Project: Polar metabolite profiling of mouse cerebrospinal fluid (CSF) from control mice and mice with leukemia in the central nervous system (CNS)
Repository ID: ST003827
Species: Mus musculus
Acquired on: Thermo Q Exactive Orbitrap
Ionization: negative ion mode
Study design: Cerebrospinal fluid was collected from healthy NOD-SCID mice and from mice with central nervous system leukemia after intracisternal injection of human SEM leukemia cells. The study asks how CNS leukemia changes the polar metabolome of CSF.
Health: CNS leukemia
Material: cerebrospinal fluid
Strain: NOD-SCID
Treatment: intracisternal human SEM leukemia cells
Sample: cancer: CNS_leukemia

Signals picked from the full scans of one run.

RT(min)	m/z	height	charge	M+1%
8.43	403.111	1.3e6	1	10
8.43	269.962	1.1e6	-	-
8.43	344.079	9.2e5	-	-
8.43	282.976	8.9e5	-	-
8.43	280.978	8.8e5	-	-
8.43	202.049	6.9e5	-	-
8.43	401.037	6.8e5	-	-
8.43	369.081	5.8e5	-	-
8.43	189.041	5.7e5	-	-
8.43	391.070	5.7e5	-	-
8.43	160.992	5.6e5	-	-
8.43	363.094	5.5e5	-	-
8.46	418.996	1.7e6	1	26
8.46	403.053	5.9e5	-	-
8.46	357.047	4.5e5	-	-
8.48	167.021	5.1e6	-	-
8.48	546.958	3.7e6	1	25
8.48	211.001	2.8e6	-	-
8.48	245.044	2.2e6	-	-
8.48	397.964	1.9e6	-	-
8.48	163.082	1.8e6	-	-
8.48	331.054	1.8e6	-	-
8.48	259.985	1.7e6	-	-
8.48	242.951	1.7e6	-	-
8.48	212.057	1.6e6	-	-
8.48	337.089	1.3e6	-	-
8.48	558.998	1.2e6	-	-
8.48	276.987	1.2e6	-	-
8.48	371.030	1.1e6	-	-
8.48	226.013	1.0e6	-	-
8.48	413.095	5.2e5	-	-
8.48	460.020	4.9e5	-	-
8.50	338.062	5.0e6	1	29
8.50	367.100	9.4e5	-	-
8.51	246.062	1.9e6	-	-
8.51	353.019	1.5e6	-	-
8.51	517.051	1.1e6	1	16
8.51	357.068	7.3e5	-	-
8.51	375.034	6.0e5	-	-
8.51	345.047	5.0e5	-	-
8.51	278.926	4.7e5	-	-
8.51	303.059	4.5e5	-	-
8.54	349.040	4.2e6	-	-
8.54	515.035	3.7e6	1	28
8.54	162.969	2.9e6	-	-
8.54	135.019	2.8e6	-	-
8.54	135.038	2.7e6	-	-
8.54	216.954	2.7e6	-	-
8.54	215.068	2.3e6	-	-
8.54	506.981	2.1e6	-	-
8.54	214.956	2.1e6	-	-
8.54	394.009	2.0e6	-	-
8.54	343.034	1.9e6	-	-
8.54	316.991	1.6e6	-	-
8.54	325.024	1.6e6	-	-
8.54	262.062	1.2e6	-	-
8.54	331.088	1.1e6	-	-
8.54	222.765	9.9e5	-	-
8.54	293.069	7.7e5	-	-
8.54	455.117	7.2e5	-	-
8.54	233.030	6.8e5	-	-
8.54	398.095	6.7e5	-	-
8.54	365.013	6.6e5	-	-
8.55	431.051	4.6e6	-	-
8.56	338.078	2.0e6	-	-
8.56	157.009	1.6e6	-	-
8.56	351.003	1.3e6	-	-
8.56	489.056	1.2e6	1	13
8.56	301.078	1.2e6	-	-
8.56	253.047	1.1e6	-	-
8.56	351.055	9.9e5	-	-
8.56	513.058	7.8e5	-	-
8.56	292.056	7.2e5	-	-
8.56	351.014	6.2e5	-	-
8.56	317.051	6.1e5	-	-
8.56	238.048	5.8e5	-	-
8.56	307.189	5.7e5	-	-
8.58	279.066	7.5e5	-	-
8.59	163.035	2.9e6	-	-
8.59	103.007	2.0e6	-	-
8.59	391.001	1.8e6	-	-
8.59	311.069	1.5e6	-	-
8.59	324.011	1.2e6	-	-
8.59	202.072	1.2e6	-	-
8.59	72.993	1.1e6	-	-
8.59	432.054	1.0e6	-	-
8.59	289.029	8.6e5	-	-
8.59	461.062	7.9e5	-	-
8.59	304.068	6.6e5	-	-
8.59	321.093	6.4e5	-	-
8.59	325.004	6.2e5	-	-
8.59	294.083	5.8e5	-	-
8.62	155.012	3.8e6	-	-
8.62	135.039	2.6e6	-	-
8.62	355.052	2.6e6	-	-
8.62	335.063	2.3e6	-	-
8.62	162.970	1.6e6	-	-
8.62	189.041	1.5e6	-	-
8.62	315.094	1.4e6	-	-
8.62	351.094	1.3e6	-	-
8.62	315.036	9.0e5	-	-
8.62	257.030	8.7e5	-	-
8.62	503.071	7.4e5	-	-
8.62	531.065	7.3e5	-	-
8.62	279.073	7.1e5	-	-
8.62	232.047	6.7e5	-	-
8.62	220.984	6.3e5	-	-
8.62	345.075	6.0e5	-	-
8.62	255.028	5.7e5	-	-
8.62	296.016	4.8e5	-	-
8.64	321.046	5.0e6	-	-
8.64	263.058	4.9e6	1	11
8.64	134.989	4.1e6	-	-
8.64	229.977	3.9e6	-	-
8.64	185.009	3.2e6	-	-
8.64	262.056	2.5e6	-	-
8.64	197.808	2.4e6	-	-
8.64	189.052	1.6e6	-	-
8.64	354.068	1.4e6	-	-
8.64	347.063	1.3e6	-	-
8.64	261.073	1.2e6	-	-
8.64	343.052	1.2e6	-	-
8.64	218.032	1.1e6	-	-
8.64	302.052	1.1e6	-	-
8.64	259.046	9.6e5	-	-
8.64	247.027	8.6e5	-	-
8.64	514.051	8.4e5	1	10
8.64	286.057	8.4e5	-	-
8.64	387.057	8.2e5	-	-
8.64	278.041	7.4e5	-	-
8.64	326.074	7.2e5	-	-
8.64	222.062	7.1e5	-	-
8.64	271.960	7.0e5	-	-
8.64	475.076	7.0e5	-	-
8.64	283.987	6.9e5	-	-
8.64	311.042	5.6e5	-	-
8.64	269.030	5.5e5	-	-
8.64	247.063	5.2e5	-	-
8.64	276.073	5.0e5	-	-
8.64	248.078	5.0e5	-	-
8.64	378.998	5.0e5	-	-
8.64	349.060	4.7e5	-	-
8.64	333.083	4.6e5	-	-
8.64	507.985	4.5e5	-	-
8.66	343.015	1.1e6	-	-
8.66	277.037	8.5e5	-	-
8.66	275.054	5.5e5	-	-
8.67	169.992	3.9e6	-	-
8.67	316.068	3.8e6	1	15
8.67	249.042	2.5e6	-	-
8.67	155.000	2.5e6	-	-
8.67	276.988	2.4e6	-	-
8.67	426.938	2.2e6	-	-
8.67	364.991	1.9e6	-	-
8.67	260.993	1.8e6	-	-
8.67	259.985	1.4e6	-	-
8.67	195.811	1.3e6	-	-
8.67	263.089	1.2e6	-	-
8.67	275.013	1.0e6	-	-
8.67	542.046	9.6e5	-	-
8.67	359.063	9.5e5	-	-
8.67	335.072	9.2e5	-	-
8.67	371.020	9.0e5	-	-
8.67	250.057	8.6e5	-	-
8.67	226.018	7.9e5	-	-
8.67	290.057	5.9e5	-	-
8.67	290.088	5.7e5	-	-
8.67	507.080	5.4e5	-	-
8.67	343.089	5.4e5	-	-
8.67	259.057	5.0e5	-	-
8.67	352.078	4.9e5	-	-
8.67	239.020	4.5e5	-	-
8.69	311.062	3.9e6	1	5
8.69	88.040	5.2e6	-	-
8.69	323.079	2.4e6	1	22
8.69	226.013	1.7e6	-	-
8.69	333.047	1.5e6	-	-
8.69	331.068	1.5e6	-	-
8.69	230.067	1.1e6	-	-
8.69	253.057	9.5e5	-	-
8.69	228.052	7.4e5	-	-
8.69	408.082	6.3e5	-	-
8.69	453.106	6.0e5	-	-
8.69	376.051	6.0e5	-	-
8.69	340.078	5.7e5	-	-
8.69	463.110	5.6e5	-	-
8.69	441.035	5.5e5	-	-
8.69	304.049	4.9e5	-	-
8.69	229.959	4.7e5	-	-
8.71	334.058	1.9e6	-	-
8.71	467.086	9.6e5	-	-
8.71	423.024	6.7e5	-	-
8.72	406.069	4.9e6	-	-
8.72	309.083	4.4e6	1	3
8.72	160.025	3.8e6	-	-
8.72	378.073	3.4e6	-	-
8.72	351.075	3.3e6	-	-
8.72	353.073	2.5e6	-	-
8.72	362.054	2.3e6	-	-
8.72	288.041	2.2e6	-	-
